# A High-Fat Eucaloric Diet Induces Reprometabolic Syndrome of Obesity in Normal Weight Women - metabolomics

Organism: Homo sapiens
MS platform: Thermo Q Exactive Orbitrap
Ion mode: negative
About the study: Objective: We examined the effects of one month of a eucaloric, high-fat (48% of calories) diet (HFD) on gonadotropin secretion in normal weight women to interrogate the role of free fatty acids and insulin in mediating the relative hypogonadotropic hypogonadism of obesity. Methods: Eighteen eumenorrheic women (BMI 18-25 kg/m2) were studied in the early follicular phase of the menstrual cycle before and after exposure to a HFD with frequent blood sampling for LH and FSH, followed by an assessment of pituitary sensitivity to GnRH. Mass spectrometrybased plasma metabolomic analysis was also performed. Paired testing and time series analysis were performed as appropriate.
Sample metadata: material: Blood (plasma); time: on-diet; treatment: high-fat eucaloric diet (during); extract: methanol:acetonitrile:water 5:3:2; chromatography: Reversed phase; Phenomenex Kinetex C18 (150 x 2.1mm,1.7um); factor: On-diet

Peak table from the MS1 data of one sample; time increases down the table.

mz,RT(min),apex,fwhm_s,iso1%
677.449,2.95,7.0e4,4,-
745.559,2.96,1.5e5,12,-
65.059,2.96,1.3e5,3,-
535.407,2.96,1.2e5,10,-
613.385,2.96,6.9e4,6,-
128.009,2.96,6.0e4,2,-
215.010,2.96,5.8e4,4,-
613.560,2.97,1.4e5,5,59
307.143,2.97,1.1e5,6,-
137.082,2.97,9.9e4,4,-
236.094,2.97,8.7e4,8,-
296.127,2.97,7.6e4,3,-
729.626,2.97,4.2e5,3,61
417.341,2.97,3.9e5,22,28
742.540,2.97,3.3e5,19,-
744.556,2.97,3.0e5,19,-
794.572,2.97,2.3e5,22,57
495.318,2.97,2.0e5,4,-
65.171,2.97,1.6e5,2,-
808.605,2.97,1.6e5,3,-
299.259,2.97,1.3e5,3,-
395.151,2.97,1.1e5,3,-
116.934,2.97,9.6e4,10,-
298.157,2.97,8.6e4,13,-
671.298,2.97,7.3e4,5,-
119.932,2.97,5.8e4,5,-
315.254,2.98,4.1e5,2,-
170.072,2.98,1.6e5,5,-
663.507,2.98,1.6e5,3,-
330.292,2.98,7.8e4,3,-
154.061,2.98,1.4e5,44,-
374.282,2.98,1.0e5,2,-
139.061,2.98,9.7e4,12,-
339.266,2.98,9.6e4,2,-
176.065,2.98,7.2e4,2,-
224.094,2.99,2.9e5,6,-
807.604,2.99,2.9e5,3,-
174.066,2.99,2.0e5,10,-
743.544,2.99,1.5e5,22,-
224.069,2.99,1.3e5,3,-
320.271,2.99,1.2e5,2,-
573.453,2.99,1.2e5,3,-
353.281,2.99,1.2e5,2,-
292.132,2.99,1.1e5,9,-
219.088,2.99,1.1e5,8,-
253.096,2.99,1.1e5,2,-
160.087,2.99,9.5e4,19,-
147.055,2.99,8.5e4,8,-
203.105,2.99,7.9e4,7,-
277.096,2.99,7.7e4,2,-
537.489,3.00,4.1e5,3,-
94.040,3.01,3.5e5,47,-
204.089,3.01,3.4e5,12,-
137.034,3.01,3.0e5,62,-
242.116,3.01,1.8e5,12,-
194.049,3.01,1.4e5,15,-
213.078,3.01,1.2e5,2,-
133.944,3.01,1.1e5,3,-
199.098,3.01,1.1e5,17,-
235.074,3.01,1.1e5,4,-
67.950,3.01,1.0e5,2,-
100.925,3.01,9.0e4,5,-
94.028,3.01,8.6e4,5,-
190.073,3.01,4.3e5,49,-
349.236,3.01,3.6e5,2,-
180.033,3.01,2.8e5,31,-
191.093,3.01,2.6e5,13,-
201.078,3.01,2.4e5,8,-
172.070,3.01,2.3e5,5,-
128.034,3.01,2.3e5,21,-
538.493,3.01,2.2e5,2,-
293.127,3.01,2.0e5,4,-
189.089,3.01,2.0e5,7,-
218.104,3.01,1.9e5,6,-
230.105,3.01,1.9e5,13,-
751.549,3.01,1.8e5,5,60
123.066,3.01,1.7e5,49,-
886.554,3.01,1.6e5,18,-
226.093,3.01,1.6e5,5,-
231.100,3.01,1.4e5,7,-
559.471,3.01,1.3e5,2,-
206.068,3.01,1.3e5,5,-
209.058,3.01,1.2e5,6,-
192.077,3.01,1.2e5,7,-
172.051,3.01,1.1e5,17,-
185.066,3.01,1.1e5,3,-
137.054,3.01,1.0e5,19,-
294.111,3.01,1.0e5,2,-
245.116,3.01,9.9e4,9,-
207.088,3.01,9.7e4,4,-
215.093,3.01,9.6e4,17,-
256.095,3.01,8.5e4,6,-
309.175,3.01,8.2e4,14,-
119.932,3.01,8.1e4,4,-
157.122,3.02,3.8e5,2,-
363.252,3.02,3.3e5,2,-
755.642,3.02,3.0e5,2,64
833.620,3.02,2.4e5,2,45
70.312,3.02,2.2e5,2,-
585.489,3.02,2.1e5,2,-
241.121,3.02,1.8e5,5,-
341.270,3.02,1.5e5,5,-
226.109,3.02,1.4e5,7,-
375.269,3.02,1.2e5,14,-
473.365,3.02,1.1e5,6,-
293.180,3.02,9.5e4,18,-
389.276,3.02,8.9e4,13,-
185.027,3.02,8.8e4,29,-
265.148,3.03,3.6e5,33,-
449.364,3.03,1.3e5,3,-
593.480,3.03,1.2e5,10,-
248.080,3.03,1.1e5,6,-
509.362,3.03,9.1e4,6,-
591.464,3.03,2.1e5,6,46
389.283,3.03,1.8e5,15,-
389.289,3.03,1.1e5,4,-
802.561,3.03,1.1e5,17,-
392.284,3.03,1.0e5,7,-
162.041,3.03,7.5e4,5,-
141.019,3.04,1.2e5,4,-
73.028,3.04,7.6e4,7,-
201.097,3.04,6.2e4,2,-
214.109,3.04,2.2e5,13,-
265.121,3.04,1.2e5,44,-
657.336,3.04,1.1e5,18,-
876.577,3.04,9.1e4,8,-
702.542,3.04,8.3e4,3,-
244.084,3.04,8.0e4,2,-
127.014,3.04,5.3e4,2,-
817.581,3.05,1.1e5,11,-
777.549,3.05,1.0e5,13,-
313.079,3.05,6.9e4,3,-
521.388,3.05,9.7e4,5,-
677.450,3.05,6.6e4,2,-
597.369,3.06,3.4e5,8,-
473.385,3.06,2.8e5,8,-
779.573,3.06,1.9e5,18,47
702.598,3.06,1.8e5,18,-
389.331,3.06,1.5e5,7,-
594.376,3.06,1.5e5,8,-
804.576,3.06,1.0e5,12,-
137.082,3.06,9.8e4,2,-
116.034,3.06,9.7e4,13,-
365.219,3.06,9.5e4,13,-
819.596,3.06,9.5e4,3,-
351.221,3.06,7.9e4,1,-
407.266,3.06,7.9e4,3,-
473.364,3.06,7.8e4,2,-
375.314,3.06,7.5e4,3,-
923.494,3.06,5.5e4,3,-
137.939,3.07,9.9e4,51,-
688.582,3.07,9.4e4,17,-
765.555,3.07,7.9e4,11,-
116.936,3.07,6.5e4,5,-
877.581,3.07,7.6e4,3,-
840.577,3.07,6.3e4,2,-
451.326,3.08,1.3e5,9,-
267.233,3.08,1.1e5,3,-
116.934,3.08,1.0e5,28,-
701.595,3.08,3.0e5,23,-
820.608,3.08,1.4e5,6,-
479.375,3.08,1.4e5,2,-
340.204,3.08,1.3e5,25,-
117.931,3.08,1.0e5,9,-
143.107,3.08,6.6e4,3,-
171.138,3.08,5.5e4,2,-
263.105,3.09,1.1e5,11,-
389.289,3.09,9.3e4,2,-
277.185,3.09,8.8e4,9,-
613.386,3.09,7.3e4,6,-
351.203,3.10,8.6e4,6,-
222.078,3.10,1.7e5,11,-
213.078,3.10,1.1e5,43,-
217.073,3.10,1.0e5,31,-
147.075,3.10,9.0e4,10,-
307.143,3.10,8.8e4,6,-
160.087,3.10,8.3e4,7,-
277.096,3.10,8.3e4,6,-
185.066,3.10,8.2e4,12,-
319.143,3.10,7.9e4,7,-
192.088,3.10,6.8e4,9,-
160.051,3.11,3.7e5,49,-
176.093,3.11,2.5e5,3,-
149.082,3.11,2.4e5,3,-
326.188,3.11,2.3e5,32,-
179.057,3.11,2.1e5,2,-
193.073,3.11,1.9e5,31,-
253.121,3.11,1.5e5,7,-
131.060,3.11,1.2e5,2,-
179.093,3.11,1.0e5,58,-
922.491,3.11,1.0e5,8,-
246.100,3.11,9.5e4,22,-
614.564,3.11,9.0e4,4,-
94.979,3.11,8.7e4,19,-
303.111,3.11,8.4e4,2,-
203.105,3.11,7.5e4,5,-
151.070,3.11,7.5e4,8,-
139.061,3.11,7.5e4,6,-
702.543,3.11,7.0e4,3,-
593.374,3.11,3.5e5,19,-
885.551,3.11,3.2e5,9,-
135.944,3.11,2.8e5,37,-
671.351,3.11,1.7e5,29,70
778.575,3.11,1.6e5,4,-
493.390,3.11,1.5e5,6,-
580.361,3.11,1.3e5,16,-
551.363,3.11,1.3e5,8,-
785.671,3.11,1.3e5,3,-
617.483,3.11,8.7e4,12,-
535.405,3.12,9.8e4,10,-
270.252,3.13,2.4e5,3,-
160.935,3.13,6.2e4,3,-
599.545,3.14,9.6e4,3,-
112.014,3.14,6.8e4,3,-
106.051,3.14,6.7e4,2,-
116.940,3.14,6.4e4,3,-
147.055,3.15,7.9e4,4,-
114.008,3.15,7.3e4,6,-
106.028,3.15,6.9e4,2,-
189.097,3.15,6.2e4,3,-
106.047,3.15,5.3e4,2,-
119.035,3.15,3.3e5,5,-
290.116,3.15,1.1e5,4,-
778.561,3.15,9.5e4,3,-
171.030,3.15,8.0e4,5,-
213.053,3.15,6.9e4,3,-
76.986,3.15,5.9e4,3,-
389.289,3.16,7.4e4,2,-
425.364,3.17,2.1e5,2,-
137.071,3.17,9.1e4,34,-
320.138,3.18,7.9e4,2,-
344.138,3.18,6.1e4,2,-
389.330,3.18,1.0e5,4,-
922.492,3.18,7.7e4,4,-
238.093,3.18,6.8e4,3,-
124.058,3.18,5.2e4,2,-
176.065,3.19,6.5e4,6,-
599.545,3.21,1.8e5,2,-
117.931,3.21,9.1e4,7,-
116.893,3.21,8.3e4,9,-
417.323,3.21,1.4e5,3,-
778.574,3.21,1.2e5,3,-
128.024,3.22,7.9e4,8,-
293.180,3.22,7.9e4,7,-
677.450,3.22,8.5e4,2,-
236.094,3.22,6.5e4,4,-
351.203,3.22,6.5e4,5,-
220.084,3.22,6.3e4,2,-
613.385,3.22,6.1e4,4,-
292.132,3.23,9.3e4,11,-
294.111,3.23,8.3e4,6,-
139.014,3.23,6.3e4,2,-
112.039,3.23,5.7e4,3,-
119.035,3.23,4.0e5,3,-
84.021,3.23,1.5e5,30,-
139.061,3.23,8.5e4,8,-
106.047,3.23,8.2e4,2,-
231.089,3.23,5.7e4,4,-
213.053,3.23,5.7e4,3,-
66.016,3.23,5.6e4,3,-
159.050,3.23,5.1e4,3,-
204.052,3.23,4.6e4,3,-
148.014,3.24,8.2e4,3,-
76.987,3.24,7.0e4,7,-
306.123,3.24,6.3e4,3,-
112.014,3.24,6.0e4,3,-
140.939,3.24,5.3e4,5,-
106.046,3.24,9.5e4,3,-
329.270,3.24,7.3e4,7,-
672.353,3.24,6.4e4,9,-
320.138,3.24,5.3e4,2,-
295.265,3.25,1.4e5,3,-
151.070,3.25,7.5e4,5,-
160.936,3.25,6.1e4,4,-
509.362,3.25,5.5e4,4,-
309.122,3.25,5.3e4,2,-
106.051,3.26,8.0e4,6,-
780.576,3.26,7.0e4,4,-
298.156,3.26,6.0e4,4,-
745.559,3.27,8.8e4,3,-
162.054,3.27,6.2e4,3,-
765.555,3.27,6.2e4,1,-
116.914,3.27,5.9e4,2,-
277.185,3.28,7.3e4,7,-
133.944,3.28,9.8e4,7,-
106.028,3.28,9.3e4,12,-
117.931,3.28,8.6e4,5,-
248.080,3.28,7.9e4,15,-
168.031,3.28,7.3e4,5,-
617.483,3.29,8.3e4,4,-
535.409,3.29,7.6e4,4,-
85.028,3.29,6.0e4,4,-
591.464,3.30,6.5e4,4,-
206.076,3.30,9.5e4,30,-
205.966,3.30,6.9e4,3,-
190.109,3.31,7.3e4,5,-
168.077,3.32,6.7e4,2,-
149.035,3.32,6.3e4,10,-
116.923,3.33,3.6e5,7,-
151.061,3.33,2.6e5,46,-
241.084,3.33,2.5e5,29,-
215.105,3.33,2.4e5,54,-
131.009,3.33,1.9e5,20,-
202.109,3.33,1.8e5,14,-
112.998,3.33,1.5e5,20,-
307.143,3.33,1.3e5,13,-
292.132,3.33,1.3e5,25,-
306.123,3.33,1.3e5,3,-
256.095,3.33,1.2e5,37,-
204.052,3.33,1.2e5,15,-
203.068,3.33,1.2e5,41,-
133.998,3.33,1.1e5,6,-
137.054,3.33,1.0e5,24,-
296.127,3.33,9.4e4,38,-
245.116,3.33,9.4e4,8,-
271.095,3.33,9.3e4,8,-
189.097,3.33,8.7e4,3,-
228.108,3.33,8.4e4,6,-
186.066,3.33,8.2e4,5,-
176.065,3.33,8.0e4,3,-
273.111,3.33,7.8e4,5,-
116.893,3.33,7.7e4,5,-
153.030,3.33,7.6e4,21,-
209.083,3.33,7.3e4,6,-
109.051,3.33,7.2e4,5,-
126.066,3.33,6.7e4,6,-
202.037,3.33,6.6e4,2,-
583.257,3.33,2.7e5,2,46
293.180,3.33,7.4e4,5,-
267.112,3.34,1.6e5,10,-
230.068,3.34,1.1e5,18,-
320.138,3.34,9.7e4,26,-
117.931,3.34,7.5e4,4,-
115.039,3.34,7.0e4,2,-
238.110,3.34,6.6e4,7,-
323.138,3.34,5.4e4,2,-
116.923,3.35,3.1e5,5,-
137.082,3.35,9.2e4,34,-
96.019,3.35,8.7e4,9,-
194.049,3.35,6.1e4,2,-
216.089,3.36,3.9e5,41,-
158.054,3.36,2.8e5,14,-
278.116,3.36,2.5e5,33,-
291.112,3.36,2.0e5,13,-
164.065,3.36,1.8e5,38,-
232.084,3.36,1.4e5,8,-
240.089,3.36,1.2e5,9,-
190.062,3.36,1.2e5,29,-
267.100,3.36,1.1e5,40,-
192.089,3.36,8.6e4,11,-
256.132,3.36,8.4e4,3,-
254.080,3.36,8.2e4,4,-
495.406,3.36,7.8e4,2,-
284.127,3.36,7.7e4,25,-
92.013,3.36,7.2e4,10,-
298.157,3.36,6.5e4,4,-
242.116,3.36,1.7e5,25,-
160.087,3.36,1.0e5,14,-
117.931,3.37,7.6e4,3,-
573.453,3.38,8.6e4,9,-
163.098,3.38,6.4e4,4,-
148.087,3.38,7.9e4,4,-
580.361,3.39,7.2e4,5,-
277.185,3.39,6.4e4,5,-
66.016,3.39,7.8e4,6,-
202.037,3.40,7.6e4,3,-
201.053,3.40,6.7e4,6,-
152.046,3.40,2.3e5,46,-
117.044,3.40,1.9e5,23,-
167.020,3.40,1.5e5,20,-
178.073,3.40,1.4e5,18,-
77.013,3.40,1.1e5,15,-
174.086,3.40,9.9e4,26,-
127.014,3.40,9.2e4,32,-
593.479,3.41,4.0e5,6,35
121.039,3.41,3.8e5,48,-
279.112,3.41,3.1e5,28,-
243.100,3.41,2.7e5,41,-
250.085,3.41,2.1e5,29,-
255.100,3.41,2.1e5,33,-
166.061,3.41,2.1e5,18,-
195.067,3.41,1.6e5,34,-
253.096,3.41,1.5e5,7,-
72.992,3.41,1.5e5,46,-
282.111,3.41,1.4e5,8,-
265.096,3.41,1.3e5,43,-
185.066,3.41,1.1e5,22,-
205.966,3.41,9.9e4,3,-
294.111,3.41,8.9e4,18,-
220.084,3.41,8.3e4,7,-
116.962,3.41,8.2e4,4,-
246.100,3.41,8.2e4,11,-
280.096,3.41,7.9e4,9,-
791.564,3.41,7.7e4,3,-
108.027,3.41,6.9e4,2,-
365.219,3.41,6.1e4,4,-
164.046,3.41,4.0e5,49,-
96.008,3.41,2.8e5,39,-
85.003,3.41,2.8e5,32,-
115.029,3.41,2.7e5,39,-
